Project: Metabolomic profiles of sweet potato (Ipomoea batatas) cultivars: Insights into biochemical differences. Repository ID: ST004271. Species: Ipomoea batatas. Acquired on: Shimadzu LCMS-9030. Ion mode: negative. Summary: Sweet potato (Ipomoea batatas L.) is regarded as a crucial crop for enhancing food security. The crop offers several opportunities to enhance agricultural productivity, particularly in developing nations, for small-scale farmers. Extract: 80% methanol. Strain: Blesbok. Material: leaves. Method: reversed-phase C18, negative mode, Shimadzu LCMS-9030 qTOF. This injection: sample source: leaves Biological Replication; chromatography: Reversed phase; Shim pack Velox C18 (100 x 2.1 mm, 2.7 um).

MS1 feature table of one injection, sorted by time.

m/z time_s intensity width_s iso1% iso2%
451.2139 243 1.0e3 10 - -
539.2224 243 9.3e2 5 - -
611.1184 243 9.0e2 5 - -
545.1705 243 3.0e3 5 31 -
681.2206 243 2.7e3 5 46 -
409.2086 243 1.2e3 3 - -
515.8667 243 1.2e3 2 - -
509.2056 243 1.1e3 5 - -
847.2487 243 1.1e3 3 - -
595.2054 243 1.0e3 4 - -
495.1517 243 2.7e3 5 - -
451.1627 243 2.1e3 6 - -
520.2355 243 2.0e3 3 - -
679.2623 243 1.7e3 8 - -
441.1777 243 1.6e3 8 - -
475.2556 243 1.5e3 4 - -
518.2192 243 1.3e3 4 - -
477.2339 243 1.3e3 12 - -
593.2566 243 1.3e3 2 - -
467.1420 243 1.2e3 2 - -
281.1396 243 1.2e3 6 - -
578.1977 243 1.2e3 5 - -
821.3230 243 1.1e3 2 - -
415.1596 243 9.6e2 5 - -
339.0517 243 9.1e2 4 - -
430.1546 244 3.1e3 5 - -
681.2781 244 2.6e3 14 49 25
819.3137 244 2.1e3 2 - -
695.2904 244 1.4e3 9 49 -
515.7776 244 1.2e3 2 - -
515.7968 244 1.1e3 2 - -
563.1793 244 9.6e2 6 - -
519.1421 244 2.6e3 6 31 -
515.6244 244 1.6e3 3 - -
561.1266 244 1.3e3 4 - -
397.1509 244 1.3e3 7 - -
610.2119 244 1.3e3 12 - -
516.6282 244 1.1e3 2 - -
599.2160 244 1.0e3 3 - -
653.2121 244 9.2e2 2 - -
707.1995 244 3.7e3 4 49 -
577.1936 244 3.4e3 5 - -
193.1480 244 1.5e3 5 - -
695.2006 244 1.1e3 2 - -
637.3086 244 1.1e3 2 - -
516.0341 244 9.4e2 2 - -
615.1051 244 9.4e2 5 - -
516.3296 244 9.1e2 3 - -
516.2536 244 2.7e3 3 - -
457.2455 244 2.5e3 4 26 -
609.2200 244 2.2e3 7 - -
413.1130 244 1.7e3 4 - -
565.2314 244 1.2e3 7 - -
515.5195 244 1.1e3 2 - -
563.3088 244 1.1e3 6 - -
512.0970 244 1.0e3 8 - -
547.1880 244 9.6e2 2 - -
623.2356 244 2.2e3 4 - -
515.2283 244 1.5e3 5 - -
652.2178 244 1.3e3 4 - -
587.2353 244 9.8e2 7 - -
633.2196 245 1.9e3 5 48 -
457.1150 245 9.8e2 5 - -
591.2517 245 3.3e3 5 41 -
229.1444 245 1.8e3 5 - -
547.2160 245 1.8e3 3 - -
385.1512 245 1.4e3 5 - -
433.2446 245 1.3e3 2 - -
535.1800 245 1.1e3 2 - -
697.2184 245 9.4e2 5 - -
550.2406 245 1.7e3 5 49 -
555.2096 245 1.2e3 5 - -
741.2432 245 1.2e3 4 - -
501.1398 245 1.0e3 6 - -
737.1746 245 2.3e3 4 45 -
545.2613 245 2.0e3 4 31 -
705.1476 245 1.7e3 8 - -
431.1928 245 1.6e3 4 - -
565.1945 245 1.6e3 9 - -
389.1821 245 1.1e3 5 - -
469.1724 245 1.0e3 5 - -
779.3193 245 1.0e3 3 - -
457.2086 245 9.7e2 11 - -
651.2307 245 9.3e2 3 - -
636.2393 246 2.5e3 4 64 -
545.1312 246 2.5e3 5 36 -
501.2352 246 2.2e3 17 - -
589.2484 246 2.2e3 5 - -
437.1456 246 1.8e3 5 - -
792.3576 246 1.3e3 4 - -
913.3711 246 1.1e3 3 - -
763.2446 246 1.1e3 2 - -
469.2180 246 1.0e3 10 - -
520.2415 246 9.7e2 2 - -
417.2132 246 1.7e3 6 - -
601.1797 246 1.7e3 5 - -
769.3332 246 1.5e3 4 53 -
557.1724 246 9.9e2 3 - -
787.2294 246 9.0e2 2 - -
791.3543 246 2.8e3 3 - -
945.2531 246 1.1e3 4 - -
395.1122 246 9.6e2 1 - -
801.3395 246 1.4e3 5 - -
967.2733 246 1.2e3 6 - -
793.3608 246 1.1e3 2 - -
292.1130 246 9.6e2 4 - -
839.3534 246 9.4e2 2 - -
827.2257 246 9.3e2 3 - -
581.2212 247 1.3e3 4 - -
592.2557 247 1.1e3 2 - -
897.2508 247 2.2e3 4 42 -
809.3050 247 1.1e3 4 - -
735.2733 247 1.1e3 5 - -
475.1557 247 1.2e3 8 - -
847.3097 247 1.0e3 3 - -
625.1583 247 9.7e2 6 - -
593.1318 247 1.9e3 5 - -
819.2557 247 1.2e3 5 - -
685.0891 247 1.1e3 3 - -
629.1274 247 1.1e3 6 - -
593.2667 247 1.0e3 2 - -
395.2438 247 9.8e2 1 - -
707.1117 248 1.1e3 3 - -
579.1530 248 1.1e3 4 - -
567.1187 248 1.1e3 8 - -
930.1733 248 9.3e2 3 - -
949.1513 248 1.6e3 4 46 -
396.1276 248 1.5e3 2 - -
955.3996 248 9.0e2 3 - -
581.2154 248 1.4e3 3 - -
975.2265 248 1.2e3 4 - -
813.0066 248 3.2e3 3 40 24
515.2344 248 2.0e3 3 - -
933.1192 248 2.0e3 5 54 -
497.2079 248 1.7e3 5 - -
534.1604 248 1.2e3 4 - -
396.1922 248 9.3e2 4 - -
413.1472 248 2.0e3 6 30 -
869.3295 248 1.4e3 4 - -
893.3312 248 9.6e2 2 - -
893.1845 249 2.2e3 4 42 -
462.9961 249 2.0e3 6 - -
411.1668 249 1.7e3 6 26 -
567.2093 249 1.7e3 8 - -
395.2312 249 1.1e3 3 - -
509.2061 249 1.1e3 5 - -
765.2646 249 9.5e2 4 - -
787.2868 249 2.7e3 4 50 -
553.1344 249 1.5e3 6 39 -
579.2832 249 1.3e3 5 - -
824.5603 249 1.1e3 6 - -
395.2164 249 1.0e3 2 - -
416.9904 249 3.5e3 5 19 -
373.1872 249 2.3e3 5 27 -
535.1831 249 1.9e3 6 - -
392.9927 249 1.1e3 6 - -
316.0546 250 2.9e3 5 - -
823.5579 250 2.4e3 5 - -
725.3415 250 2.1e3 7 - -
333.1099 250 2.1e3 4 - -
591.2478 250 1.3e3 5 - -
525.1636 250 9.0e2 6 - -
396.3356 250 1.0e3 3 - -
555.1498 250 9.6e2 6 - -
553.1947 250 1.3e3 6 - -
499.1749 250 1.2e3 5 - -
725.2545 250 1.5e3 2 - -
459.1873 250 1.3e3 4 - -
420.1966 250 1.2e3 12 - -
677.3283 250 1.2e3 4 - -
415.1977 250 1.8e3 6 - -
621.3001 250 1.8e3 3 - -
537.2534 251 1.9e3 4 - -
739.2300 251 1.7e3 10 47 -
536.2539 251 1.6e3 3 62 -
396.1221 251 1.3e3 4 - -
418.1909 251 1.1e3 5 - -
425.1469 251 1.0e3 5 - -
724.4227 251 9.6e2 3 115 -
724.3369 251 9.3e2 4 - -
459.2245 251 2.8e3 13 29 -
724.6659 251 2.7e3 3 - -
389.2555 251 1.4e3 7 - -
726.3485 251 1.3e3 3 - -
721.2221 251 1.3e3 8 - -
391.1976 251 1.1e3 11 - -
791.4922 251 2.9e3 5 - -
725.3650 251 1.3e3 4 - -
835.3438 251 1.2e3 5 69 -
776.4760 251 9.9e2 4 - -
724.6252 251 9.5e2 4 - -
423.1679 251 2.0e3 6 - -
596.8118 251 1.8e3 5 41 -
711.3972 251 1.2e3 5 - -
191.0197 251 1.1e3 6 - -
965.6016 251 1.0e3 4 - -
387.2392 251 9.4e2 4 - -
589.2339 252 1.4e3 7 - -
537.1991 252 1.0e3 3 - -
364.1769 252 1.0e3 5 - -
